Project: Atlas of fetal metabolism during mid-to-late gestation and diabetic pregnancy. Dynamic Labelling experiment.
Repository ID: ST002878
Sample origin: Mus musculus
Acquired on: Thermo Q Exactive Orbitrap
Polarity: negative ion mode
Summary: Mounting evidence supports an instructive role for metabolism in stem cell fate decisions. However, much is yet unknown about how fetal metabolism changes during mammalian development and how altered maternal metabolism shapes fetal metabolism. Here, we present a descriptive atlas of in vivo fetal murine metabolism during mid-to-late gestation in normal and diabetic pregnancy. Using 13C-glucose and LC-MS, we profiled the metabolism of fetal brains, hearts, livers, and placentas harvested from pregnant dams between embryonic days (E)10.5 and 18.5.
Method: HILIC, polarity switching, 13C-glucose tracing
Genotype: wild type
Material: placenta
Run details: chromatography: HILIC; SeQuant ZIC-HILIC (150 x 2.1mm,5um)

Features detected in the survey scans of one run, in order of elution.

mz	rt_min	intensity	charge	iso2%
462.9904	12.08	1.7e4	-	-
393.0025	12.08	1.6e4	-	-
199.0601	12.08	1.5e4	-	-
412.9919	12.08	1.4e4	-	-
210.0848	12.08	1.4e4	-	-
127.9468	12.08	1.4e4	-	-
312.9027	12.08	1.1e4	-	-
114.9327	12.13	4.9e4	-	-
173.0443	12.13	1.7e4	-	-
136.0390	12.13	9.7e3	-	-
282.8990	12.13	9.3e3	-	-
174.9535	12.18	1.4e5	-	-
172.9490	12.18	1.3e4	-	-
114.9568	12.18	1.2e4	-	-
240.8889	12.18	1.2e4	-	-
194.0811	12.18	1.0e4	-	-
260.8917	12.18	9.8e3	-	-
135.0284	12.23	2.4e4	-	-
363.1728	12.23	2.0e4	-	-
166.0603	12.23	1.5e4	-	-
341.1907	12.29	1.7e5	1	-
96.9761	12.29	9.3e4	-	-
385.0321	12.29	2.8e4	-	-
516.9872	12.29	1.5e4	-	-
393.0211	12.29	1.3e4	-	-
284.0235	12.29	1.2e4	-	-
242.1753	12.29	9.5e3	-	-
426.0211	12.29	8.9e3	-	-
391.1790	12.34	2.1e5	-	-
293.0626	12.34	1.8e5	-	-
155.9456	12.34	1.5e5	-	-
384.1912	12.34	1.4e5	1	-
347.2149	12.34	1.1e5	-	-
413.1607	12.34	9.7e4	-	-
362.1470	12.34	9.2e4	-	-
174.1006	12.34	8.9e4	-	-
211.0592	12.34	8.6e4	-	-
521.3259	12.34	6.9e4	-	-
279.0679	12.34	6.8e4	-	-
341.0420	12.34	6.4e4	-	-
315.0444	12.34	6.3e4	-	-
565.2900	12.34	6.2e4	-	-
317.0235	12.34	5.7e4	-	-
485.0245	12.34	5.1e4	-	-
251.0520	12.34	4.7e4	-	-
384.1289	12.34	4.6e4	-	-
284.0709	12.34	4.3e4	-	-
337.0263	12.34	4.2e4	-	-
497.1426	12.34	4.1e4	-	-
194.0326	12.34	4.1e4	-	-
455.0135	12.34	3.9e4	-	-
271.0807	12.34	3.8e4	-	-
385.1710	12.34	3.7e4	-	-
489.1556	12.34	3.6e4	-	-
407.1527	12.34	3.3e4	-	-
258.0813	12.34	3.3e4	-	-
365.1906	12.34	3.2e4	-	-
355.0543	12.34	3.1e4	-	-
407.0475	12.34	2.8e4	-	-
511.1371	12.34	2.2e4	-	-
580.2843	12.34	2.2e4	-	-
295.0417	12.34	2.1e4	-	-
357.0162	12.34	2.1e4	-	-
377.0360	12.34	2.0e4	-	-
218.0513	12.34	1.9e4	-	-
231.0620	12.34	1.9e4	-	-
257.0858	12.34	1.9e4	-	-
519.1243	12.34	1.9e4	-	-
132.0783	12.34	1.9e4	-	-
251.0934	12.34	1.8e4	-	-
244.0780	12.34	1.7e4	-	-
371.0390	12.34	1.6e4	-	-
329.0706	12.34	1.6e4	-	-
336.1045	12.34	1.5e4	-	-
588.9555	12.34	1.2e4	-	-
158.0809	12.34	1.1e4	-	-
490.0928	12.34	1.0e4	-	-
329.0292	12.34	9.3e3	-	-
165.0180	12.40	1.0e5	-	-
156.9429	12.40	9.2e4	-	-
209.0081	12.40	7.0e4	-	-
407.0140	12.40	3.7e4	-	-
476.9949	12.40	2.6e4	-	-
173.1095	12.40	2.0e4	-	-
377.0186	12.40	1.7e4	-	-
422.9876	12.40	1.7e4	-	-
424.1211	12.40	1.6e4	-	-
240.1425	12.40	1.4e4	-	-
238.0914	12.40	1.4e4	-	-
297.2427	12.40	1.3e4	-	-
307.1503	12.40	1.2e4	-	-
350.0424	12.40	1.1e4	-	-
388.8907	12.45	2.6e4	-	-
164.0340	12.45	9.9e3	-	-
141.0544	12.45	9.3e3	-	-
538.1360	12.51	4.8e4	-	-
560.1181	12.51	3.4e4	-	-
343.0623	12.51	3.3e4	-	-
136.9900	12.51	1.8e4	-	-
156.0653	12.51	1.8e4	-	-
